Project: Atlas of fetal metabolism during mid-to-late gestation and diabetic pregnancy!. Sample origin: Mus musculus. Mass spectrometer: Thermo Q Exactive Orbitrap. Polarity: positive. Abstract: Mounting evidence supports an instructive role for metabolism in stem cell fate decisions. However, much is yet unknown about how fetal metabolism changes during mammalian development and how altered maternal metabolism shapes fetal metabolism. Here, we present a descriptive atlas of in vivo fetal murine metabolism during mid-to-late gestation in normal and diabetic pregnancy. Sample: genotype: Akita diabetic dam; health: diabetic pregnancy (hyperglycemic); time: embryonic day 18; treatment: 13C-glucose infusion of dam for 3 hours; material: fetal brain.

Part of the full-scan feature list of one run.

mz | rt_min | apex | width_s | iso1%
205.1205 | 4.63 | 5.9e4 | 32 | -
165.0859 | 4.63 | 4.5e4 | 22 | -
416.2045 | 4.63 | 4.4e4 | 22 | -
122.0691 | 4.63 | 4.3e4 | 26 | -
268.0904 | 4.63 | 3.6e4 | 16 | -
285.1107 | 4.63 | 3.5e4 | 16 | -
86.1179 | 4.63 | 3.4e4 | 35 | -
377.1168 | 4.63 | 3.4e4 | 16 | -
175.9985 | 4.63 | 3.3e4 | 26 | -
197.9805 | 4.63 | 3.1e4 | 26 | -
206.0962 | 4.63 | 2.8e4 | 22 | -
387.0856 | 4.63 | 2.4e4 | 16 | -
171.1719 | 4.63 | 2.2e4 | 71 | -
337.1954 | 4.63 | 1.6e4 | 38 | -
203.1832 | 4.63 | 1.4e4 | 16 | -
132.0946 | 4.69 | 2.2e5 | 26 | -
132.0816 | 4.69 | 2.0e5 | 32 | -
222.1072 | 4.69 | 1.9e5 | 32 | 15
132.1238 | 4.69 | 1.3e5 | 32 | -
132.0914 | 4.69 | 1.0e5 | 26 | -
300.1201 | 4.69 | 6.0e4 | 32 | -
244.0890 | 4.69 | 5.6e4 | 26 | -
176.0654 | 4.69 | 5.2e4 | 32 | -
324.1281 | 4.69 | 4.9e4 | 41 | -
161.0918 | 4.69 | 4.6e4 | 35 | -
145.0492 | 4.69 | 4.6e4 | 32 | -
342.3104 | 4.69 | 4.4e4 | 26 | -
205.1219 | 4.69 | 4.3e4 | 16 | -
257.0528 | 4.69 | 4.1e4 | 26 | -
416.2593 | 4.69 | 3.6e4 | 26 | -
202.1183 | 4.69 | 3.3e4 | 29 | -
121.0864 | 4.69 | 2.9e4 | 16 | -
86.1055 | 4.69 | 2.8e4 | 35 | -
192.1339 | 4.69 | 2.4e4 | 16 | -
152.0703 | 4.69 | 2.4e4 | 26 | -
186.0871 | 4.69 | 2.3e4 | 41 | -
115.1231 | 4.69 | 2.0e4 | 83 | -
505.2197 | 4.69 | 1.9e4 | 51 | -
618.3903 | 4.69 | 1.7e4 | 29 | -
75.0315 | 4.69 | 1.6e4 | 35 | -
350.1912 | 4.74 | 2.3e5 | 29 | 30
204.0461 | 4.74 | 2.2e5 | 35 | 14
118.0809 | 4.74 | 1.9e5 | 25 | -
263.1959 | 4.74 | 8.3e4 | 32 | -
353.2010 | 4.74 | 6.0e4 | 22 | -
210.0789 | 4.74 | 4.3e4 | 45 | -
204.1070 | 4.74 | 4.1e4 | 26 | -
455.2218 | 4.74 | 3.9e4 | 26 | -
302.2067 | 4.74 | 3.7e4 | 50 | -
444.2690 | 4.74 | 3.6e4 | 35 | -
204.1641 | 4.74 | 3.3e4 | 26 | -
201.1958 | 4.74 | 2.7e4 | 25 | -
346.1101 | 4.74 | 2.5e4 | 25 | -
202.0706 | 4.74 | 2.2e4 | 22 | -
325.1783 | 4.74 | 1.9e4 | 19 | -
345.1843 | 4.74 | 1.9e4 | 54 | -
290.2681 | 4.74 | 1.4e4 | 35 | -
133.0991 | 4.79 | 2.3e5 | 45 | -
204.0918 | 4.79 | 2.0e5 | 29 | -
132.0796 | 4.79 | 1.5e5 | 12 | -
132.1127 | 4.79 | 1.3e5 | 35 | -
193.0945 | 4.79 | 1.1e5 | 82 | -
164.0915 | 4.79 | 6.0e4 | 72 | -
186.1122 | 4.79 | 5.5e4 | 32 | -
118.0501 | 4.79 | 4.9e4 | 28 | -
190.0820 | 4.79 | 4.1e4 | 22 | -
322.1599 | 4.79 | 3.3e4 | 29 | -
266.1238 | 4.79 | 2.7e4 | 25 | -
400.1817 | 4.84 | 2.0e5 | 31 | 14
204.1525 | 4.84 | 1.4e5 | 28 | -
187.1075 | 4.84 | 9.4e4 | 34 | -
312.1102 | 4.84 | 8.5e4 | 34 | -
249.1521 | 4.84 | 8.5e4 | 28 | -
204.1574 | 4.84 | 8.0e4 | 34 | -
413.1403 | 4.84 | 7.4e4 | 25 | -
344.1923 | 4.84 | 6.9e4 | 57 | -
193.1544 | 4.84 | 6.0e4 | 19 | -
176.1391 | 4.84 | 4.4e4 | 28 | -
427.1073 | 4.84 | 3.7e4 | 13 | -
184.0603 | 4.84 | 3.5e4 | 34 | -
86.0880 | 4.84 | 3.2e4 | 35 | -
405.1577 | 4.84 | 2.9e4 | 32 | -
334.0923 | 4.84 | 1.9e4 | 25 | -
282.1000 | 4.84 | 1.9e4 | 25 | -
130.0499 | 4.89 | 1.8e5 | 44 | 13
320.1807 | 4.89 | 1.2e5 | 25 | 17
204.1975 | 4.89 | 1.1e5 | 32 | -
172.0400 | 4.89 | 9.6e4 | 19 | -
368.1479 | 4.89 | 7.3e4 | 19 | -
133.0147 | 4.89 | 3.7e4 | 25 | -
184.0638 | 4.89 | 2.6e4 | 22 | -
141.1132 | 4.89 | 2.3e4 | 117 | -
171.0881 | 4.89 | 2.2e4 | 34 | -
288.1910 | 4.89 | 1.8e4 | 19 | -
150.0636 | 4.95 | 2.2e5 | 25 | -
418.1381 | 4.95 | 2.0e5 | 25 | 18
119.0835 | 4.95 | 1.9e5 | 28 | -
118.1044 | 4.95 | 1.6e5 | 25 | -
211.0686 | 4.95 | 8.9e4 | 28 | -
338.1372 | 4.95 | 7.8e4 | 19 | -
235.1647 | 4.95 | 7.5e4 | 19 | -
102.0553 | 4.95 | 6.5e4 | 31 | -
194.0220 | 4.95 | 5.1e4 | 19 | -
191.1024 | 4.95 | 4.1e4 | 31 | -
133.0478 | 4.95 | 3.4e4 | 15 | -
166.0530 | 4.95 | 3.1e4 | 25 | -
392.1474 | 4.95 | 2.7e4 | 25 | -
320.1630 | 4.95 | 2.5e4 | 19 | -
133.0711 | 4.95 | 2.3e4 | 15 | -
439.1929 | 4.95 | 1.8e4 | 16 | -
309.0412 | 4.95 | 1.8e4 | 16 | -
159.0762 | 4.95 | 1.6e4 | 34 | -
307.0431 | 5.00 | 1.6e5 | 25 | -
118.0688 | 5.00 | 1.4e5 | 28 | -
250.1554 | 5.00 | 1.4e5 | 28 | -
118.0950 | 5.00 | 1.1e5 | 28 | -
118.0766 | 5.00 | 9.4e4 | 22 | -
388.1890 | 5.00 | 7.9e4 | 31 | -
172.0601 | 5.00 | 5.9e4 | 28 | -
423.1825 | 5.00 | 5.8e4 | 124 | -
502.1566 | 5.00 | 3.0e4 | 16 | -
146.1650 | 5.00 | 2.9e4 | 63 | -
416.0271 | 5.00 | 2.8e4 | 32 | -
236.1125 | 5.00 | 2.3e4 | 28 | -
171.0532 | 5.00 | 2.1e4 | 86 | -
327.1657 | 5.00 | 1.9e4 | 22 | -
195.1219 | 5.00 | 1.6e4 | 52 | -
341.1348 | 5.05 | 1.9e5 | 25 | 22
213.1229 | 5.05 | 1.4e5 | 72 | 18
354.1473 | 5.05 | 1.2e5 | 22 | 30
150.0819 | 5.05 | 1.0e5 | 28 | -
150.0333 | 5.05 | 9.7e4 | 19 | -
280.1384 | 5.05 | 8.0e4 | 37 | -
205.1728 | 5.05 | 7.5e4 | 37 | -
336.1914 | 5.05 | 4.7e4 | 28 | -
188.0030 | 5.05 | 4.3e4 | 28 | -
286.1583 | 5.05 | 3.3e4 | 22 | -
117.0565 | 5.05 | 1.9e4 | 18 | -
144.0806 | 5.10 | 2.0e5 | 25 | -
212.1305 | 5.10 | 1.4e5 | 19 | -
205.0199 | 5.10 | 1.2e5 | 25 | -
119.0162 | 5.10 | 1.1e5 | 25 | -
205.0867 | 5.10 | 9.6e4 | 28 | -
431.1679 | 5.10 | 7.0e4 | 15 | -
150.0843 | 5.10 | 6.7e4 | 22 | -
217.1179 | 5.10 | 5.8e4 | 34 | -
249.0603 | 5.10 | 5.8e4 | 19 | -
227.0634 | 5.10 | 5.1e4 | 22 | -
188.0978 | 5.10 | 5.0e4 | 25 | -
130.0644 | 5.10 | 4.3e4 | 43 | -
205.0573 | 5.10 | 3.9e4 | 19 | -
143.0725 | 5.10 | 3.7e4 | 21 | -
74.0238 | 5.10 | 2.7e4 | 34 | -
420.1967 | 5.10 | 2.0e4 | 46 | -
155.0449 | 5.10 | 1.8e4 | 22 | -
150.1080 | 5.15 | 2.4e5 | 22 | 10
159.0914 | 5.15 | 1.4e5 | 28 | -
118.0656 | 5.15 | 1.0e5 | 28 | -
170.0597 | 5.15 | 9.1e4 | 25 | -
375.2018 | 5.15 | 8.9e4 | 19 | -
136.0425 | 5.15 | 8.9e4 | 28 | -
308.1596 | 5.15 | 8.1e4 | 21 | -
206.0943 | 5.15 | 7.8e4 | 28 | -
258.1078 | 5.15 | 7.2e4 | 25 | -
372.1504 | 5.15 | 6.9e4 | 34 | -
106.0502 | 5.15 | 4.5e4 | 25 | -
393.1759 | 5.15 | 4.2e4 | 15 | -
336.1757 | 5.15 | 4.0e4 | 25 | -
129.0660 | 5.15 | 2.7e4 | 31 | -
134.0765 | 5.15 | 2.6e4 | 25 | -
160.0755 | 5.15 | 2.5e4 | 18 | -
456.1026 | 5.15 | 2.4e4 | 15 | -
192.1593 | 5.20 | 1.8e5 | 12 | -
212.1779 | 5.20 | 1.6e5 | 18 | -
205.0641 | 5.20 | 1.3e5 | 28 | -
132.0655 | 5.20 | 1.2e5 | 28 | -
114.0551 | 5.20 | 1.2e5 | 28 | -
245.1603 | 5.20 | 1.1e5 | 28 | -
205.1761 | 5.20 | 1.1e5 | 15 | -
201.1595 | 5.20 | 6.7e4 | 18 | -
116.1072 | 5.20 | 5.4e4 | 31 | -
218.1132 | 5.20 | 5.3e4 | 28 | -
188.0414 | 5.20 | 4.9e4 | 21 | -
443.2279 | 5.20 | 4.7e4 | 28 | -
212.1382 | 5.20 | 4.4e4 | 62 | -
409.1713 | 5.20 | 3.9e4 | 18 | -
404.9842 | 5.20 | 2.8e4 | 43 | -
354.1322 | 5.20 | 2.8e4 | 18 | -
322.1490 | 5.20 | 2.7e4 | 12 | -
208.0813 | 5.20 | 2.6e4 | 12 | -
252.1437 | 5.20 | 2.6e4 | 152 | -
227.1135 | 5.20 | 2.5e4 | 28 | -
427.1230 | 5.20 | 2.5e4 | 12 | -
348.1578 | 5.20 | 2.5e4 | 37 | -
261.1804 | 5.20 | 2.3e4 | 28 | -
186.1236 | 5.20 | 2.1e4 | 30 | -
104.0825 | 5.20 | 1.6e4 | 57 | -
212.1267 | 5.25 | 1.7e5 | 31 | -
212.0841 | 5.25 | 1.4e5 | 56 | -
191.0548 | 5.25 | 9.4e4 | 25 | -
